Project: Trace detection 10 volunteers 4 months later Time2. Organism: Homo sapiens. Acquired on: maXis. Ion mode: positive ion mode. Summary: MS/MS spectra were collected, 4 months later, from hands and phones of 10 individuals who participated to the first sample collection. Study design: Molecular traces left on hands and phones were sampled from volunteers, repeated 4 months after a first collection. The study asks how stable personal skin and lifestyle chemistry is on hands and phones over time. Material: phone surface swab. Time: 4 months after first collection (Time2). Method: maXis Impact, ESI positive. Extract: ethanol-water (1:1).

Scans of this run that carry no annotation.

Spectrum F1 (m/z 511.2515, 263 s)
511.254  100
509.290  58
509.274  34
508.264  23
401.704  23
298.158  25
295.151  61
267.120  38
253.060  28
245.139  21
213.084  22
211.093  29
206.098  24
189.133  23

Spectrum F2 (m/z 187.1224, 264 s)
187.120  100
175.111  24
175.082  33
169.120  27
168.121  27
163.964  27
163.116  32
159.103  30
150.106  25
134.149  28
128.963  29
117.981  26
113.095  29
95.088  29

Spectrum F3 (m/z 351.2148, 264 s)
351.215  100
349.187  27
329.072  24
306.104  30
306.072  30
271.116  26
231.202  30
216.787  27
206.092  24
200.071  25
135.114  23
133.059  24
126.102  25
90.067  25

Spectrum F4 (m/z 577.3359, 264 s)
577.338  100
575.328  23
575.315  28
575.299  53
570.294  20
517.228  24
463.270  39
445.258  22
423.262  19
393.230  30
349.168  20
215.067  25
163.076  21
123.037  19

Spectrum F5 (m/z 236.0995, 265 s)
236.096  100
227.057  25
215.123  26
209.047  17
204.094  19
201.038  18
199.028  21
194.070  23
189.117  18
157.053  18
157.016  18
137.048  19
135.084  21
133.100  19

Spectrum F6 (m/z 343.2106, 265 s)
343.208  100
325.199  25
322.119  29
316.993  26
295.100  26
263.076  39
241.098  31
236.096  43
235.122  36
197.064  27
168.103  25
167.103  34
163.077  37
155.059  25

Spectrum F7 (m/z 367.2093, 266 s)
367.205  100
365.234  35
365.197  37
365.139  40
319.181  30
309.191  32
240.147  27
235.048  31
215.178  27
183.098  33
163.065  26
151.073  33
131.087  33
99.046  27

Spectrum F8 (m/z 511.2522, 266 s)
511.252  100
509.319  12
509.274  21
509.238  15
323.148  10
312.157  9
305.182  7
279.101  8
270.112  8
227.140  8
177.107  8
167.108  11
148.074  8
135.112  9

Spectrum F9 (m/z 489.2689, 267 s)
487.247  28
471.256  52
449.168  27
335.183  52
329.160  27
306.173  23
301.166  58
245.138  47
227.127  100
181.119  25
180.121  25
143.105  35
133.114  22
129.056  30

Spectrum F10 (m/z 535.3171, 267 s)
535.316  100
533.295  47
517.296  19
477.277  21
387.175  17
356.093  17
321.169  17
320.154  16
307.161  22
301.169  20
234.143  17
217.112  16
207.148  16
165.093  16

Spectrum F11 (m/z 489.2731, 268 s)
487.291  50
487.252  56
471.261  60
340.230  33
301.166  73
285.158  39
266.060  37
245.136  34
227.129  100
189.115  56
171.102  33
129.051  36
109.066  36
107.084  51

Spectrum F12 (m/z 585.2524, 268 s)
585.257  100
583.250  23
582.370  25
576.771  28
395.171  29
369.164  24
366.229  25
359.198  23
358.135  24
301.158  22
275.208  24
207.059  21
167.071  30
123.045  23

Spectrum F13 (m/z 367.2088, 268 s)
367.206  100
365.234  49
365.200  43
365.132  50
359.651  29
251.167  33
221.084  40
187.086  29
183.098  33
167.069  31
149.159  32
123.039  30
121.099  29
99.083  30

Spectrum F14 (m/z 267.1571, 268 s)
267.157  100
264.123  28
249.143  25
233.148  28
232.144  29
228.104  31
225.147  19
222.111  25
190.054  26
187.067  29
179.035  19
167.101  27
133.098  30
99.080  25

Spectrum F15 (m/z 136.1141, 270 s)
136.111  100
122.089  20
121.087  25
116.029  7

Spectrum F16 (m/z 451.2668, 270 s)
451.264  100
449.762  25
449.255  54
368.258  22
352.221  36
291.161  29
266.044  24
255.058  34
249.102  22
205.150  26
193.117  38
184.120  29
145.126  34
123.043  25

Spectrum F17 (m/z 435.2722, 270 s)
435.271  100
433.255  26
433.213  17
415.230  10
394.204  10
365.152  13
348.180  11
291.158  10
278.058  10
239.113  11
227.176  10
227.126  14
97.103  11
83.006  10

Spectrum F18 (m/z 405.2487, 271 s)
403.247  58
403.208  72
388.257  47
387.238  100
369.232  37
352.004  37
285.108  33
234.125  33
226.217  75
171.102  43
139.052  33
125.094  48
121.042  36
119.047  36

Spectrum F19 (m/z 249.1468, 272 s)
249.150  100
233.151  19
225.123  16
217.045  14
191.170  6
190.095  17
181.017  12
175.005  18
169.093  11
161.132  17
159.113  17
156.958  12
145.106  14
131.087  17

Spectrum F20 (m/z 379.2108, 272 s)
379.208  100
377.220  16
377.191  28
363.221  18
363.174  17
354.124  19
337.099  17
315.142  17
311.110  16
290.879  16
263.063  16
229.057  25
213.157  16
93.028  17

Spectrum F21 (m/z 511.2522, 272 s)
511.251  100
509.328  33
509.296  50
494.319  28
417.163  27
324.144  23
316.108  28
311.257  23
251.164  23
181.124  25
175.142  23
155.111  23
128.085  22
125.094  40

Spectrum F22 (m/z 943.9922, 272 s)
943.995  100
941.396  38
815.244  34
587.339  42
548.282  40
434.750  34
421.287  36
419.247  53
355.110  34
335.125  36
275.171  35
209.080  34
161.054  40
138.059  33

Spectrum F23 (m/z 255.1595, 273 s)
255.160  100
233.106  24
227.128  24
213.087  24
205.008  26
199.070  25
195.996  32
195.137  73
167.008  30
151.147  51
139.125  25
133.104  24
121.104  51
80.962  25

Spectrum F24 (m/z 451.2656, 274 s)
451.266  100
449.253  59
449.197  26
431.241  18
399.266  19
351.208  32
331.118  19
267.116  17
249.152  18
245.144  23
243.086  18
229.063  19
201.057  21
118.029  18

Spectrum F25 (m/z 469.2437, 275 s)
469.240  100
467.261  31
467.219  36
466.138  11
453.334  10
449.320  11
340.194  11
335.161  14
267.122  12
256.181  11
211.171  10
207.139  10
199.033  10
127.083  10

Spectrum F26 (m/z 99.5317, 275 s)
97.028  56
97.007  52
96.094  5
96.008  100
88.074  25
79.020  42

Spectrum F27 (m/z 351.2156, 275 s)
351.212  100
341.193  14
333.124  14
323.178  15
291.066  15
288.177  14
270.127  17
263.089  13
251.119  14
248.148  13
181.118  13
141.052  15
109.062  14
95.047  16

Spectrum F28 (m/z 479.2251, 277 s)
479.225  100
477.279  67
477.205  46
472.289  26
315.139  31
303.155  25
297.165  23
273.165  26
265.149  25
255.160  33
209.078  24
123.037  30
85.065  33
81.068  23

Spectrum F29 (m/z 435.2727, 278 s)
435.271  100
433.251  19
420.254  9
365.287  7
337.201  10
335.188  9
334.699  7
277.136  7
235.131  14
209.077  6
171.102  9
164.112  7
137.092  7
94.073  8

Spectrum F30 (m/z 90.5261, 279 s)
88.025  85
88.005  53
83.904  29
79.017  100
78.921  44
